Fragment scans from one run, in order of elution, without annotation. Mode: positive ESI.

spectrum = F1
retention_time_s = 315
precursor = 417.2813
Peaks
119.0865 [4%]
121.1013 [6%]
145.1282 [7%]
243.0955 [4%]
296.9074 [7%]
315.0453 [4%]
373.1995 [5%]
400.0381 [3%]
400.2235 [5%]
415.2722 [4%]
417.2780 [100%]
END

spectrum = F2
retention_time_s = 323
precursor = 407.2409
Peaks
95.0844 [8%]
99.0412 [7%]
123.0426 [10%]
168.0307 [7%]
193.1410 [8%]
199.0453 [7%]
244.0598 [7%]
245.1007 [8%]
247.1703 [9%]
255.1169 [8%]
261.1892 [8%]
285.0717 [8%]
313.0978 [8%]
316.1700 [8%]
368.0667 [8%]
373.2569 [17%]
405.1974 [12%]
407.2419 [100%]
END

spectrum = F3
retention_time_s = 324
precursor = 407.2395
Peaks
190.1262 [11%]
202.1085 [17%]
229.1021 [9%]
231.0167 [12%]
240.0799 [11%]
276.1091 [8%]
285.1038 [7%]
286.0568 [10%]
299.1082 [10%]
323.0771 [7%]
328.9463 [10%]
353.1426 [11%]
359.1598 [7%]
363.9474 [7%]
389.2840 [7%]
401.3564 [11%]
405.2420 [7%]
407.2365 [100%]
END

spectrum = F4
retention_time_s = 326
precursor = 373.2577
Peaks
129.1242 [5%]
149.9662 [5%]
159.0858 [5%]
191.0277 [4%]
243.9049 [4%]
255.0061 [4%]
265.9354 [4%]
269.1291 [4%]
274.1033 [5%]
276.1339 [4%]
284.1231 [10%]
297.3371 [6%]
309.6998 [7%]
313.1096 [4%]
332.0688 [5%]
352.8833 [7%]
371.2425 [83%]
373.2555 [100%]
END

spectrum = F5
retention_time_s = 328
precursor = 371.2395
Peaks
149.0177 [3%]
167.0048 [2%]
172.0415 [3%]
186.9589 [2%]
197.1244 [2%]
261.0055 [1%]
268.8734 [3%]
271.1564 [2%]
286.0078 [4%]
299.0076 [2%]
303.1396 [3%]
358.2372 [2%]
371.2404 [100%]
END

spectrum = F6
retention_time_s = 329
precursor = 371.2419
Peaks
105.0287 [4%]
117.0908 [3%]
147.0417 [3%]
167.1418 [5%]
185.0454 [3%]
202.1043 [5%]
214.1271 [3%]
287.1749 [3%]
312.0905 [3%]
315.0372 [3%]
331.1533 [5%]
335.2186 [3%]
343.0874 [3%]
356.0736 [2%]
363.2545 [3%]
369.1736 [4%]
369.2008 [5%]
371.2420 [100%]
END

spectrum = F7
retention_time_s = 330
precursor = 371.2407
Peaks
97.0243 [4%]
139.1164 [4%]
229.0983 [3%]
244.1074 [3%]
284.9440 [3%]
332.9936 [4%]
369.2343 [3%]
371.2407 [100%]
END

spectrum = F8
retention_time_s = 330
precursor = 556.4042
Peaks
99.0826 [27%]
153.0507 [25%]
170.9036 [34%]
175.1351 [28%]
191.1265 [24%]
205.0723 [22%]
233.1792 [53%]
313.0185 [26%]
313.2195 [27%]
397.0587 [24%]
453.8708 [25%]
464.0215 [26%]
487.7171 [29%]
493.4936 [26%]
509.2367 [24%]
526.9058 [24%]
543.4940 [33%]
556.4102 [100%]
END

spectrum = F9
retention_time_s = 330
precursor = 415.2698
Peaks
217.0458 [5%]
274.8741 [3%]
279.1636 [4%]
288.8857 [7%]
320.0314 [5%]
347.7858 [5%]
347.8559 [4%]
352.2598 [8%]
372.9117 [4%]
388.9685 [4%]
403.8871 [4%]
413.2332 [16%]
413.2983 [4%]
415.2669 [100%]
END

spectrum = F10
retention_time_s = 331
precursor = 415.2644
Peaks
195.0526 [5%]
205.0057 [8%]
236.9983 [4%]
297.2500 [7%]
309.0691 [11%]
313.9354 [4%]
315.0500 [7%]
339.0148 [10%]
371.9774 [4%]
412.9134 [8%]
412.9608 [10%]
413.0551 [12%]
413.2959 [9%]
415.2669 [100%]
END

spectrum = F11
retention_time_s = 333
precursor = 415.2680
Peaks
191.1376 [10%]
207.9611 [5%]
213.1139 [5%]
225.0260 [3%]
328.1597 [7%]
331.1059 [4%]
368.0420 [5%]
389.0912 [6%]
413.1937 [4%]
413.2559 [7%]
415.2678 [100%]
END

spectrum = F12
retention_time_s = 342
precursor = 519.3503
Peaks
261.9381 [2%]
267.2078 [2%]
273.0992 [2%]
299.0579 [2%]
333.9687 [2%]
395.4796 [2%]
432.1735 [2%]
459.1081 [2%]
461.3086 [2%]
466.4947 [2%]
477.0789 [2%]
486.3365 [2%]
498.4940 [2%]
504.5740 [2%]
507.5186 [3%]
510.0124 [2%]
517.3303 [18%]
519.3501 [100%]
END

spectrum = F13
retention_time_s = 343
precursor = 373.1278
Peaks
99.0747 [8%]
181.0203 [9%]
183.0243 [9%]
263.0160 [8%]
271.0610 [11%]
287.8862 [9%]
291.9276 [9%]
326.0788 [9%]
343.0819 [81%]
343.1384 [10%]
343.1713 [10%]
344.0880 [12%]
359.1228 [12%]
360.0871 [9%]
369.6945 [8%]
371.2364 [55%]
371.2781 [9%]
373.1316 [100%]
END

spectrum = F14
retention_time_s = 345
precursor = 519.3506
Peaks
117.0885 [2%]
120.0422 [2%]
140.9893 [2%]
312.9933 [1%]
344.0384 [1%]
355.9042 [2%]
371.2465 [2%]
404.0728 [2%]
407.1302 [1%]
409.1487 [1%]
427.4270 [2%]
457.9095 [3%]
498.4878 [5%]
507.4979 [3%]
512.0206 [2%]
516.4120 [2%]
517.3305 [14%]
519.3486 [100%]
END

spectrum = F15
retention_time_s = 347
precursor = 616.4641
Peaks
117.0874 [54%]
175.1039 [38%]
175.1344 [55%]
215.1078 [28%]
233.1754 [61%]
234.1769 [47%]
257.1951 [32%]
346.1611 [42%]
354.9417 [28%]
390.2306 [28%]
423.0134 [31%]
461.6507 [32%]
470.0313 [43%]
498.9825 [30%]
508.9405 [31%]
599.4408 [69%]
600.4539 [51%]
616.4674 [100%]
END

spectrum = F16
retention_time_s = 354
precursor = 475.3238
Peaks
115.9596 [8%]
133.1000 [6%]
165.9918 [5%]
223.0318 [6%]
224.0732 [6%]
262.1515 [5%]
266.9999 [5%]
278.0632 [5%]
296.9790 [3%]
331.2229 [11%]
345.0988 [5%]
352.7604 [5%]
370.8734 [4%]
386.9132 [5%]
405.1148 [5%]
461.1019 [6%]
473.3154 [6%]
475.3244 [100%]
END

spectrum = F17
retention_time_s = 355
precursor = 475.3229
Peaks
245.2082 [4%]
273.1560 [3%]
276.0186 [3%]
321.9639 [3%]
329.8451 [4%]
330.9362 [3%]
348.0438 [3%]
373.2449 [3%]
384.1295 [2%]
414.0190 [4%]
417.1461 [4%]
441.0463 [3%]
441.8295 [4%]
446.1339 [2%]
459.3461 [4%]
473.3154 [10%]
475.3203 [100%]
END

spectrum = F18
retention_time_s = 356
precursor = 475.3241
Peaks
140.0675 [8%]
149.0916 [6%]
173.0883 [14%]
215.9973 [9%]
259.1317 [5%]
299.1131 [6%]
305.6765 [13%]
311.2038 [11%]
395.8546 [10%]
406.2454 [11%]
419.2061 [5%]
422.9143 [11%]
436.0088 [8%]
470.5607 [5%]
472.9300 [7%]
473.3020 [21%]
475.3216 [100%]
END

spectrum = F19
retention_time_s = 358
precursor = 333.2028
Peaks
99.9886 [7%]
113.0559 [9%]
136.1196 [9%]
137.9306 [11%]
197.9870 [5%]
263.9758 [9%]
331.2237 [5%]
333.2042 [100%]
END

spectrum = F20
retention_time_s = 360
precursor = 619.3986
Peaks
140.0741 [2%]
173.9957 [3%]
209.1265 [3%]
257.0679 [4%]
323.1376 [3%]
399.1112 [3%]
454.0331 [3%]
455.9881 [3%]
482.0253 [4%]
496.9998 [3%]
531.5275 [5%]
547.1152 [3%]
555.1791 [4%]
559.3538 [3%]
567.5584 [3%]
617.3824 [21%]
617.4311 [3%]
619.4000 [100%]
END

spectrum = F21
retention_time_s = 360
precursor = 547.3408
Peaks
155.0721 [7%]
204.8856 [9%]
270.0038 [5%]
309.0270 [8%]
353.0293 [5%]
397.0102 [5%]
404.0049 [6%]
450.8108 [4%]
470.9460 [6%]
474.4673 [4%]
485.3917 [8%]
487.3250 [5%]
526.5131 [7%]
526.9839 [5%]
533.0105 [6%]
540.4963 [6%]
545.3610 [10%]
547.3426 [100%]
END

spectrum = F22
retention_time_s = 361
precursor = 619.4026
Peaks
125.0306 [1%]
133.0891 [1%]
155.0633 [1%]
176.1287 [1%]
202.0501 [1%]
239.0748 [1%]
281.0480 [1%]
334.1975 [1%]
389.2650 [1%]
457.9997 [2%]
560.3163 [2%]
561.3995 [1%]
566.5958 [1%]
575.3326 [1%]
597.5488 [1%]
617.3870 [10%]
617.8887 [1%]
619.4016 [100%]
END

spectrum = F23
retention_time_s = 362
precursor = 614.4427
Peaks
117.0910 [90%]
172.0659 [30%]
175.1254 [24%]
196.0370 [28%]
216.9301 [25%]
285.0063 [24%]
314.0007 [18%]
367.2492 [18%]
369.0359 [28%]
405.2790 [17%]
412.0811 [21%]
425.2989 [16%]
456.9361 [19%]
550.9159 [22%]
551.0698 [19%]
580.4509 [19%]
592.8542 [24%]
614.4457 [100%]
END

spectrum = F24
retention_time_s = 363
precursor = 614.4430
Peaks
117.0899 [100%]
176.1447 [38%]
233.1684 [47%]
247.9298 [45%]
271.1923 [41%]
309.1599 [30%]
318.9832 [28%]
347.2420 [31%]
369.8754 [36%]
395.0368 [36%]
397.1936 [44%]
425.9532 [47%]
436.6571 [33%]
461.9189 [34%]
484.1746 [31%]
545.8187 [34%]
585.0026 [34%]
609.7130 [39%]
END

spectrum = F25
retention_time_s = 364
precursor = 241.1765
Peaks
81.0306 [100%]
82.0353 [17%]
110.0616 [8%]
139.0724 [51%]
142.0574 [27%]
153.0849 [25%]
163.1456 [6%]
178.0566 [9%]
183.1343 [15%]
184.0698 [9%]
185.9859 [9%]
195.1359 [6%]
195.9724 [6%]
208.1164 [7%]
218.0491 [7%]
235.0334 [9%]
238.0153 [8%]
241.1801 [15%]
END

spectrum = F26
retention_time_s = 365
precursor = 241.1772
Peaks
81.0305 [100%]
99.0352 [6%]
109.0532 [4%]
110.0750 [9%]
125.0553 [3%]
139.0723 [29%]
140.8449 [5%]
142.0574 [14%]
153.0912 [20%]
154.9901 [3%]
159.9662 [4%]
160.0307 [5%]
171.1026 [5%]
177.9870 [5%]
183.1338 [16%]
184.1386 [8%]
241.1791 [14%]
END

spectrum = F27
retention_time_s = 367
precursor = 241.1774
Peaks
81.0308 [100%]
139.0723 [27%]
142.0575 [22%]
153.0872 [45%]
154.0919 [7%]
160.0737 [6%]
165.0876 [11%]
171.0852 [6%]
183.1322 [9%]
241.1798 [20%]
END

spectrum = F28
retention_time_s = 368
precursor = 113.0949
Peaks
85.0955 [2%]
95.0864 [13%]
96.0775 [1%]
113.0952 [100%]
END

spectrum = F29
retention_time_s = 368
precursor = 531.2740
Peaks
118.0940 [5%]
119.0845 [100%]
120.0886 [16%]
133.0625 [33%]
135.0780 [4%]
145.1139 [6%]
187.1084 [4%]
236.1556 [4%]
244.1070 [4%]
246.9317 [4%]
263.1245 [18%]
270.9155 [5%]
272.1557 [5%]
307.1183 [4%]
308.1255 [4%]
397.2003 [9%]
411.1810 [4%]
531.2708 [15%]
END

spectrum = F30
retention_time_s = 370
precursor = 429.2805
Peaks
93.0292 [14%]
94.0299 [6%]
111.0457 [6%]
119.0871 [15%]
126.0264 [11%]
128.0308 [6%]
137.0556 [8%]
139.0714 [7%]
140.0764 [6%]
166.0104 [6%]
167.1054 [12%]
225.1440 [31%]
411.3203 [6%]
415.2133 [28%]
423.1624 [6%]
427.1428 [6%]
427.2631 [10%]
429.2828 [100%]
END

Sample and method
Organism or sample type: Citrus sinensis
Mass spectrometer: maXis 4G
Run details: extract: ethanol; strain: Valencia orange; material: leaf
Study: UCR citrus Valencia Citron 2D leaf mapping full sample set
